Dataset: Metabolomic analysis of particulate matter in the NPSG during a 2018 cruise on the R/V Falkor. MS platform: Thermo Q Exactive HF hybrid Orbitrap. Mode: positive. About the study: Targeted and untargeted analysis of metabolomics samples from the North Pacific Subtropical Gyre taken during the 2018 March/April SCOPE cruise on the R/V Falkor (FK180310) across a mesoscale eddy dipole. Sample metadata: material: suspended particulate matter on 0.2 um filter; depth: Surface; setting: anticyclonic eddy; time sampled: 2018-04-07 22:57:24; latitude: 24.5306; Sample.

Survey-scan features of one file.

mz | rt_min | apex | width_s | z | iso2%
482.842 | 19.51 | 2.1e5 | 28 | - | -
128.875 | 19.51 | 1.2e5 | 6 | - | -
254.914 | 19.51 | 1.1e5 | 32 | - | -
588.807 | 19.51 | 1.0e5 | 22 | - | -
266.929 | 19.52 | 2.7e5 | 33 | - | -
111.040 | 19.52 | 1.3e5 | 20 | - | -
227.970 | 19.52 | 1.2e5 | 22 | - | -
189.957 | 19.52 | 1.2e5 | 19 | - | -
550.812 | 19.52 | 1.1e5 | 10 | - | -
418.869 | 19.52 | 9.1e4 | 16 | - | -
158.165 | 19.52 | 8.9e4 | 26 | - | -
334.865 | 19.54 | 2.8e5 | 30 | - | -
227.294 | 19.54 | 1.1e5 | 21 | - | -
103.956 | 19.54 | 1.1e5 | 132 | - | -
315.906 | 19.54 | 8.0e4 | 5 | - | -
506.835 | 19.54 | 7.5e4 | 7 | - | -
524.813 | 19.55 | 9.7e4 | 9 | - | -
227.298 | 19.55 | 9.7e4 | 8 | - | -
90.092 | 19.55 | 8.3e4 | 74 | - | -
369.189 | 19.55 | 6.4e4 | 8 | - | -
163.978 | 19.57 | 1.4e5 | 32 | - | -
128.877 | 19.57 | 1.3e5 | 14 | - | -
216.086 | 19.57 | 1.0e5 | 24 | - | -
84.912 | 19.57 | 9.9e4 | 35 | - | -
95.050 | 19.57 | 8.1e4 | 12 | - | -
335.914 | 19.57 | 7.4e4 | 7 | - | -
637.782 | 19.58 | 2.1e5 | 17 | - | -
128.845 | 19.58 | 1.7e5 | 35 | - | -
548.815 | 19.58 | 1.6e5 | 24 | - | -
329.157 | 19.58 | 1.1e5 | 28 | - | -
440.829 | 19.60 | 2.7e5 | 24 | - | -
214.939 | 19.60 | 2.4e5 | 47 | - | -
332.869 | 19.60 | 2.0e5 | 22 | - | -
80.948 | 19.60 | 1.5e5 | 21 | - | -
294.874 | 19.60 | 1.3e5 | 21 | - | -
186.912 | 19.60 | 1.1e5 | 19 | - | -
311.146 | 19.60 | 9.6e4 | 22 | - | -
142.967 | 19.60 | 9.2e4 | 13 | - | -
391.866 | 19.60 | 7.7e4 | 18 | - | -
571.810 | 19.61 | 2.2e5 | 52 | - | -
334.898 | 19.61 | 1.8e5 | 38 | - | -
237.110 | 19.61 | 1.1e5 | 14 | - | -
101.071 | 19.61 | 8.0e4 | 10 | - | -
229.950 | 19.63 | 1.5e5 | 30 | - | -
780.837 | 19.63 | 9.3e4 | 14 | - | -
426.850 | 19.64 | 2.0e5 | 32 | - | -
454.843 | 19.64 | 1.5e5 | 29 | - | -
686.831 | 19.64 | 1.1e5 | 16 | - | -
228.941 | 19.64 | 1.0e5 | 29 | - | -
360.923 | 19.64 | 9.4e4 | 13 | - | -
646.309 | 19.64 | 9.2e4 | 8 | - | -
531.817 | 19.66 | 3.3e5 | 69 | - | -
532.814 | 19.66 | 2.8e5 | 56 | - | -
226.905 | 19.66 | 1.4e5 | 38 | - | -
129.332 | 19.67 | 2.7e5 | 16 | - | -
442.863 | 19.67 | 2.2e5 | 40 | - | -
478.341 | 19.67 | 1.6e5 | 6 | - | -
678.816 | 19.67 | 9.4e4 | 4 | - | -
129.031 | 19.69 | 3.1e5 | 4 | - | -
128.878 | 19.69 | 2.2e5 | 7 | - | -
158.027 | 19.69 | 1.5e5 | 85 | - | -
83.038 | 19.69 | 1.4e5 | 22 | - | -
166.144 | 19.69 | 1.2e5 | 21 | - | -
467.847 | 19.69 | 1.1e5 | 12 | - | -
443.905 | 19.69 | 9.1e4 | 21 | - | -
360.896 | 19.69 | 8.8e4 | 18 | - | -
510.852 | 19.69 | 8.6e4 | 7 | - | -
317.917 | 19.69 | 7.9e4 | 6 | - | -
341.157 | 19.69 | 7.7e4 | 28 | - | -
212.033 | 19.69 | 7.2e4 | 14 | - | -
60.057 | 19.69 | 5.5e4 | 7 | - | -
664.349 | 19.70 | 1.4e5 | 26 | - | -
121.966 | 19.70 | 1.4e5 | 43 | - | -
751.773 | 19.70 | 1.2e5 | 6 | - | -
602.848 | 19.70 | 1.1e5 | 11 | - | -
60.064 | 19.70 | 1.0e5 | 38 | - | -
88.076 | 19.72 | 3.3e5 | 28 | - | -
99.056 | 19.72 | 1.0e5 | 4 | - | -
391.284 | 19.72 | 9.6e4 | 10 | - | -
455.846 | 19.73 | 1.8e5 | 12 | - | -
855.764 | 19.73 | 1.4e5 | 8 | - | -
119.090 | 19.73 | 9.6e4 | 284 | - | -
438.865 | 19.75 | 2.2e5 | 38 | - | -
677.775 | 19.75 | 1.5e5 | 25 | - | -
413.861 | 19.75 | 1.4e5 | 12 | - | -
140.017 | 19.75 | 1.0e5 | 8 | - | -
571.348 | 19.75 | 1.0e5 | 7 | - | -
536.840 | 19.75 | 8.8e4 | 6 | - | -
425.853 | 19.76 | 2.0e5 | 45 | - | -
113.060 | 19.76 | 9.0e4 | 8 | - | -
315.907 | 19.78 | 1.4e5 | 25 | - | -
179.065 | 19.78 | 1.1e5 | 10 | - | -
843.805 | 19.78 | 9.2e4 | 8 | - | -
488.831 | 19.79 | 2.0e5 | 9 | - | -
227.294 | 19.79 | 1.7e5 | 6 | - | -
591.858 | 19.79 | 1.3e5 | 7 | - | -
103.051 | 19.79 | 1.2e5 | 37 | - | -
64.987 | 19.79 | 1.2e5 | 18 | - | -
560.358 | 19.79 | 1.0e5 | 5 | - | -
537.874 | 19.79 | 6.9e4 | 6 | - | -
122.547 | 19.81 | 1.3e5 | 21 | - | -
84.964 | 19.81 | 1.2e5 | 30 | - | -
253.932 | 19.81 | 9.7e4 | 25 | - | -
655.331 | 19.82 | 1.8e5 | 13 | - | -
708.310 | 19.82 | 1.7e5 | 6 | - | -
129.061 | 19.82 | 1.7e5 | 27 | - | -
234.077 | 19.82 | 1.6e5 | 42 | - | -
130.134 | 19.82 | 1.1e5 | 7 | - | -
96.081 | 19.82 | 9.8e4 | 6 | - | -
181.122 | 19.82 | 9.2e4 | 7 | - | -
360.922 | 19.84 | 1.0e5 | 11 | - | -
885.294 | 19.84 | 8.8e4 | 10 | - | -
895.784 | 19.85 | 1.3e5 | 30 | - | -
116.107 | 19.85 | 1.2e5 | 9 | - | -
743.748 | 19.85 | 1.2e5 | 22 | - | -
283.115 | 19.85 | 1.0e5 | 39 | - | -
85.077 | 19.86 | 1.6e5 | 33 | - | -
866.760 | 19.86 | 1.4e5 | 6 | - | -
90.526 | 19.86 | 1.3e5 | 19 | - | -
768.778 | 19.86 | 1.1e5 | 5 | - | -
227.971 | 19.86 | 9.2e4 | 7 | - | -
638.778 | 19.88 | 1.8e5 | 35 | - | -
310.880 | 19.88 | 1.2e5 | 12 | - | -
556.851 | 19.88 | 1.1e5 | 7 | - | -
761.793 | 19.88 | 1.1e5 | 11 | - | -
102.022 | 19.88 | 1.0e5 | 8 | - | -
721.775 | 19.88 | 1.0e5 | 8 | - | -
360.896 | 19.88 | 8.7e4 | 5 | - | -
103.956 | 19.88 | 8.6e4 | 7 | - | -
227.296 | 19.89 | 2.0e5 | 43 | - | -
622.358 | 19.89 | 1.3e5 | 25 | - | -
770.812 | 19.89 | 1.2e5 | 14 | - | -
790.322 | 19.89 | 1.2e5 | 14 | - | -
649.824 | 19.89 | 9.8e4 | 8 | - | -
544.855 | 19.89 | 9.2e4 | 9 | - | -
242.910 | 19.91 | 2.1e5 | 34 | - | -
382.867 | 19.91 | 2.0e5 | 27 | - | -
767.310 | 19.91 | 1.4e5 | 5 | - | -
86.061 | 19.91 | 1.2e5 | 9 | - | -
124.076 | 19.91 | 1.1e5 | 8 | - | -
421.870 | 19.92 | 9.8e4 | 5 | - | -
228.940 | 19.92 | 9.8e4 | 12 | - | -
129.332 | 19.94 | 3.5e5 | 16 | - | -
454.843 | 19.94 | 1.7e5 | 6 | - | -
83.536 | 19.94 | 1.3e5 | 11 | - | -
294.874 | 19.94 | 8.8e4 | 12 | - | -
229.950 | 19.95 | 1.1e5 | 7 | - | -
842.707 | 19.95 | 1.0e5 | 8 | - | -
652.763 | 19.97 | 3.5e5 | 52 | - | -
586.784 | 19.97 | 2.4e5 | 50 | - | -
567.843 | 19.97 | 2.1e5 | 28 | - | -
778.794 | 19.97 | 9.9e4 | 8 | - | -
237.110 | 19.97 | 9.1e4 | 12 | - | -
678.774 | 19.98 | 2.9e5 | 20 | - | -
374.892 | 19.98 | 2.1e5 | 35 | - | -
692.749 | 19.98 | 2.0e5 | 14 | - | -
291.887 | 19.98 | 1.7e5 | 29 | - | -
843.805 | 19.98 | 1.7e5 | 11 | - | -
835.756 | 19.98 | 1.5e5 | 18 | - | -
186.957 | 19.98 | 1.3e5 | 6 | - | -
478.794 | 19.98 | 1.1e5 | 16 | - | -
602.849 | 19.98 | 9.9e4 | 15 | - | -
432.847 | 19.98 | 9.2e4 | 8 | - | -
186.918 | 20.00 | 2.1e5 | 35 | - | -
725.317 | 20.00 | 2.0e5 | 4 | - | -
372.830 | 20.00 | 1.5e5 | 12 | - | -
782.737 | 20.00 | 1.5e5 | 54 | - | -
610.803 | 20.00 | 1.5e5 | 39 | - | -
762.764 | 20.00 | 1.2e5 | 8 | - | -
128.878 | 20.00 | 1.0e5 | 5 | - | -
268.902 | 20.01 | 3.5e5 | 41 | - | -
152.128 | 20.01 | 3.0e5 | 484 | - | -
136.105 | 20.01 | 1.6e5 | 415 | - | -
799.780 | 20.01 | 1.5e5 | 10 | - | -
560.358 | 20.01 | 1.2e5 | 5 | - | -
809.300 | 20.03 | 1.4e5 | 4 | - | -
600.815 | 20.04 | 2.6e5 | 5 | - | -
251.895 | 20.04 | 2.1e5 | 48 | - | -
74.061 | 20.04 | 1.8e5 | 372 | - | -
633.782 | 20.04 | 1.5e5 | 10 | - | -
317.917 | 20.04 | 1.4e5 | 17 | - | -
142.052 | 20.04 | 1.2e5 | 9 | - | -
485.829 | 20.04 | 1.2e5 | 12 | - | -
128.817 | 20.04 | 1.2e5 | 20 | - | -
838.767 | 20.06 | 2.4e5 | 31 | - | -
306.858 | 20.06 | 2.2e5 | 42 | - | -
89.060 | 20.06 | 1.8e5 | 529 | - | -
333.902 | 20.06 | 1.7e5 | 20 | - | -
506.875 | 20.06 | 1.5e5 | 11 | - | -
139.123 | 20.06 | 1.3e5 | 19 | - | -
569.814 | 20.07 | 1.5e5 | 16 | - | -
748.772 | 20.07 | 1.5e5 | 5 | - | -
613.338 | 20.07 | 1.5e5 | 33 | - | -
336.872 | 20.07 | 1.3e5 | 13 | - | -
132.102 | 20.07 | 1.3e5 | 4 | - | -
792.293 | 20.07 | 1.1e5 | 17 | - | -
60.045 | 20.09 | 3.1e5 | 94 | - | -
94.930 | 20.09 | 2.5e5 | 35 | - | -
748.833 | 20.09 | 1.5e5 | 7 | - | -
348.877 | 20.09 | 1.2e5 | 20 | - | -
